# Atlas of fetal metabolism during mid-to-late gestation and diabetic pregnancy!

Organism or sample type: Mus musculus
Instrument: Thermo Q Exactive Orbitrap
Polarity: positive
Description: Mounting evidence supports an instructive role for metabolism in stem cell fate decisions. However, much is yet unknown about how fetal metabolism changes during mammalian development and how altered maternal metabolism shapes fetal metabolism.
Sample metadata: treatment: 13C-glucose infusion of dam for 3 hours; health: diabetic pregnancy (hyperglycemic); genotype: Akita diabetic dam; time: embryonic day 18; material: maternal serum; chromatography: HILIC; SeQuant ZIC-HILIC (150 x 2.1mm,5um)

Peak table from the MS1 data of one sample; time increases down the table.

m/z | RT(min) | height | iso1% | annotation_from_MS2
590.359 | 1.36 | 1.7e6 | - |
509.278 | 1.36 | 5.2e5 | - |
504.322 | 1.41 | 1.5e8 | 32 |
487.295 | 1.41 | 4.3e6 | 26 |
532.353 | 1.41 | 2.6e6 | - |
990.611 | 1.41 | 1.3e6 | 61 |
672.340 | 1.41 | 9.9e5 | - |
384.581 | 1.41 | 8.1e5 | 45 |
518.338 | 1.41 | 6.1e5 | - |
328.199 | 1.41 | 5.5e5 | - |
359.481 | 1.41 | 5.2e5 | - |
654.330 | 1.46 | 1.3e7 | 35 |
256.850 | 1.46 | 3.6e6 | 36 |
389.252 | 1.46 | 2.7e6 | 72 |
351.242 | 1.46 | 2.5e6 | 85 |
441.786 | 1.46 | 1.9e6 | 52 |
904.588 | 1.46 | 1.8e6 | 52 |
294.860 | 1.46 | 1.7e6 | 51 |
973.584 | 1.46 | 1.6e6 | 68 |
292.191 | 1.46 | 1.6e6 | - |
334.728 | 1.46 | 1.3e6 | - |
363.236 | 1.46 | 1.2e6 | - |
334.478 | 1.46 | 1.1e6 | - |
362.986 | 1.46 | 1.1e6 | 51 |
445.635 | 1.46 | 1.1e6 | 74 |
637.302 | 1.46 | 1.0e6 | - |
483.645 | 1.46 | 9.4e5 | 87 |
292.442 | 1.46 | 9.3e5 | - |
290.188 | 1.46 | 8.7e5 | 51 |
263.934 | 1.46 | 8.7e5 | - |
300.699 | 1.46 | 8.1e5 | - |
72.703 | 1.46 | 7.6e5 | - |
540.424 | 1.46 | 6.0e5 | - |
350.205 | 1.46 | 5.7e5 | - |
801.549 | 1.46 | 5.5e5 | - |
504.021 | 1.46 | 5.3e5 | - |
806.567 | 1.51 | 2.9e7 | 51 | PC 38:6, C46H80NO8P [M+H]+
768.566 | 1.51 | 1.5e7 | 48 |
782.567 | 1.51 | 1.1e7 | 53 |
834.598 | 1.51 | 7.7e6 | 65 | PC 40:6, C48H84NO8P [M+H]+
918.574 | 1.51 | 3.2e6 | 49 |
419.314 | 1.51 | 2.9e6 | 29 |
338.340 | 1.51 | 2.4e6 | 25 |
89.618 | 1.51 | 1.6e6 | - |
526.359 | 1.51 | 1.5e6 | 67 |
756.551 | 1.51 | 1.5e6 | 42 |
652.497 | 1.51 | 1.3e6 | - |
583.375 | 1.51 | 1.2e6 | 84 |
434.779 | 1.51 | 1.2e6 | 35 |
638.335 | 1.51 | 1.2e6 | 38 |
740.549 | 1.51 | 1.0e6 | 39 |
832.581 | 1.51 | 9.9e5 | 57 |
696.523 | 1.51 | 9.3e5 | 65 |
542.259 | 1.51 | 9.2e5 | - |
780.551 | 1.51 | 8.6e5 | 59 |
764.519 | 1.51 | 8.4e5 | 45 |
84.285 | 1.51 | 7.8e5 | - |
89.729 | 1.51 | 7.4e5 | - |
528.243 | 1.51 | 6.1e5 | - |
86.951 | 1.51 | 5.7e5 | - |
564.446 | 1.51 | 5.3e5 | - |
557.503 | 1.51 | 5.2e5 | - |
902.578 | 1.51 | 4.5e5 | - |
758.567 | 1.55 | 1.6e7 | 53 | PC 34:2, C42H80NO8P [M+H]+
810.598 | 1.55 | 6.7e6 | 55 | PC 38:4, C46H84NO8P [M+H]+
786.598 | 1.55 | 5.6e6 | 48 |
384.771 | 1.55 | 4.5e6 | 42 |
310.309 | 1.55 | 3.3e6 | 20 |
766.551 | 1.55 | 3.1e6 | 51 |
619.611 | 1.55 | 2.6e6 | 41 |
468.189 | 1.55 | 1.4e6 | 32 |
608.471 | 1.55 | 1.0e6 | 31 |
399.249 | 1.55 | 9.6e5 | - |
609.518 | 1.55 | 7.3e5 | - |
916.559 | 1.55 | 6.4e5 | - |
341.315 | 1.55 | 5.6e5 | - |
438.377 | 1.55 | 5.0e5 | - |
617.596 | 1.55 | 5.0e5 | - |
586.376 | 1.55 | 4.8e5 | - |
391.283 | 1.55 | 4.7e5 | - |
563.549 | 1.60 | 3.2e8 | 40 |
566.568 | 1.60 | 4.6e6 | 21 |
591.580 | 1.60 | 3.4e6 | 42 |
466.174 | 1.60 | 2.4e6 | 20 |
347.289 | 1.60 | 2.3e6 | 26 |
280.311 | 1.60 | 1.9e6 | 18 |
313.142 | 1.60 | 1.6e6 | - |
293.190 | 1.60 | 1.3e6 | 49 |
153.091 | 1.60 | 1.2e6 | - |
280.276 | 1.60 | 1.2e6 | - |
247.241 | 1.60 | 1.1e6 | - |
362.758 | 1.60 | 1.1e6 | 67 |
451.163 | 1.60 | 9.5e5 | - |
283.331 | 1.60 | 9.3e5 | - |
416.227 | 1.60 | 9.2e5 | - |
599.389 | 1.60 | 6.8e5 | 36 |
383.763 | 1.60 | 6.1e5 | - |
212.200 | 1.60 | 6.0e5 | - |
278.185 | 1.60 | 4.8e5 | - |
323.304 | 1.60 | 4.8e5 | - |
667.948 | 1.60 | 4.8e5 | - |
561.673 | 1.60 | 4.7e5 | - |
83.085 | 1.60 | 4.7e5 | - |
350.325 | 1.60 | 4.1e5 | - |
282.278 | 1.64 | 6.4e8 | 20 |
280.263 | 1.64 | 2.6e8 | 20 |
561.534 | 1.64 | 1.1e8 | 40 |
537.534 | 1.64 | 4.1e7 | 36 | C34H69N2O2+
299.305 | 1.64 | 3.2e7 | 19 | C18H39N2O+
256.263 | 1.64 | 3.2e7 | 17 | Palmitamide, C16H33NO [M+H]+
297.289 | 1.64 | 2.9e7 | 21 |
298.273 | 1.64 | 1.3e7 | 20 |
559.518 | 1.64 | 1.1e7 | 40 |
263.236 | 1.64 | 8.1e6 | 22 | C18H31O+
284.294 | 1.64 | 7.7e6 | 21 |
535.518 | 1.64 | 6.6e6 | 35 |
404.218 | 1.64 | 4.3e6 | 21 |
170.117 | 1.64 | 3.9e6 | 13 |
387.192 | 1.64 | 3.7e6 | 26 |
265.252 | 1.64 | 3.4e6 | 25 |
611.534 | 1.64 | 1.8e6 | 44 |
563.503 | 1.64 | 1.7e6 | - |
563.403 | 1.64 | 1.7e6 | 40 |
563.193 | 1.64 | 1.5e6 | 44 |
245.226 | 1.64 | 1.5e6 | 21 |
526.291 | 1.64 | 1.3e6 | 31 |
279.158 | 1.64 | 1.3e6 | - |
270.242 | 1.64 | 1.2e6 | - |
563.685 | 1.64 | 1.2e6 | 57 |
668.449 | 1.64 | 1.0e6 | - |
563.894 | 1.64 | 9.3e5 | - |
182.154 | 1.64 | 6.9e5 | - |
563.708 | 1.64 | 6.8e5 | - |
589.564 | 1.64 | 6.7e5 | 44 |
135.080 | 1.64 | 6.7e5 | - |
140.885 | 1.64 | 6.6e5 | - |
72.044 | 1.64 | 6.3e5 | - |
295.273 | 1.64 | 6.0e5 | - |
563.634 | 1.64 | 5.7e5 | - |
125.096 | 1.64 | 5.3e5 | - |
70.065 | 1.64 | 5.2e5 | - |
669.465 | 1.64 | 5.2e5 | - |
336.325 | 1.64 | 5.1e5 | - |
304.174 | 1.64 | 5.0e5 | - |
273.289 | 1.64 | 5.0e5 | - |
561.180 | 1.64 | 4.9e5 | - |
254.247 | 1.64 | 4.7e5 | - |
404.206 | 1.69 | 6.0e7 | 25 | C22H30NO6+
387.179 | 1.69 | 1.7e7 | 27 |
296.257 | 1.69 | 1.1e7 | 21 |
278.247 | 1.69 | 1.1e7 | 18 |
243.182 | 1.69 | 6.6e6 | 30 |
294.242 | 1.69 | 5.1e6 | 18 |
228.231 | 1.69 | 4.0e6 | 12 |
509.502 | 1.69 | 3.6e6 | 41 |
403.174 | 1.69 | 2.7e6 | 40 |
282.400 | 1.69 | 2.7e6 | 19 |
188.128 | 1.69 | 2.6e6 | - |
316.211 | 1.69 | 2.1e6 | - |
280.211 | 1.69 | 1.9e6 | 24 |
267.122 | 1.69 | 1.4e6 | - |
485.357 | 1.69 | 1.3e6 | 27 |
70.569 | 1.69 | 1.1e6 | - |
282.341 | 1.69 | 1.0e6 | - |
280.384 | 1.69 | 9.8e5 | - |
198.185 | 1.69 | 8.8e5 | - |
142.122 | 1.69 | 8.8e5 | - |
119.048 | 1.69 | 7.9e5 | - |
210.148 | 1.69 | 6.5e5 | - |
345.274 | 1.69 | 6.1e5 | - |
585.373 | 1.69 | 5.9e5 | - |
280.283 | 1.69 | 5.9e5 | - |
105.069 | 1.69 | 5.8e5 | - |
121.064 | 1.69 | 5.7e5 | - |
434.179 | 1.69 | 5.5e5 | - |
326.231 | 1.69 | 5.2e5 | - |
418.185 | 1.69 | 4.6e5 | - |
510.354 | 1.69 | 4.2e5 | - |
91.286 | 1.69 | 4.2e5 | - |
524.369 | 1.73 | 1.5e7 | 30 | LPC 18:0, C26H54NO7P [M+H]+
419.169 | 1.73 | 8.1e6 | 21 | C22H27O8+
316.283 | 1.73 | 7.5e6 | 19 |
568.338 | 1.73 | 7.0e6 | 33 | LPC 22:6, C30H50NO7P [M+H]+
436.195 | 1.73 | 4.9e6 | 24 | C22H30NO8+
314.268 | 1.73 | 4.9e6 | 20 |
544.338 | 1.73 | 4.6e6 | 34 |
283.117 | 1.73 | 3.8e6 | 17 |
420.200 | 1.73 | 3.7e6 | 29 |
282.327 | 1.73 | 3.5e6 | - |
312.252 | 1.73 | 2.6e6 | 21 |
522.355 | 1.73 | 2.4e6 | 30 |
310.237 | 1.73 | 2.1e6 | 15 |
200.200 | 1.73 | 2.0e6 | - |
292.226 | 1.73 | 1.7e6 | 21 |
511.519 | 1.73 | 1.7e6 | 39 |
328.247 | 1.73 | 1.6e6 | - |
481.471 | 1.73 | 1.5e6 | 28 |
242.174 | 1.73 | 1.2e6 | - |
272.185 | 1.73 | 1.1e6 | - |
282.303 | 1.73 | 8.8e5 | - |
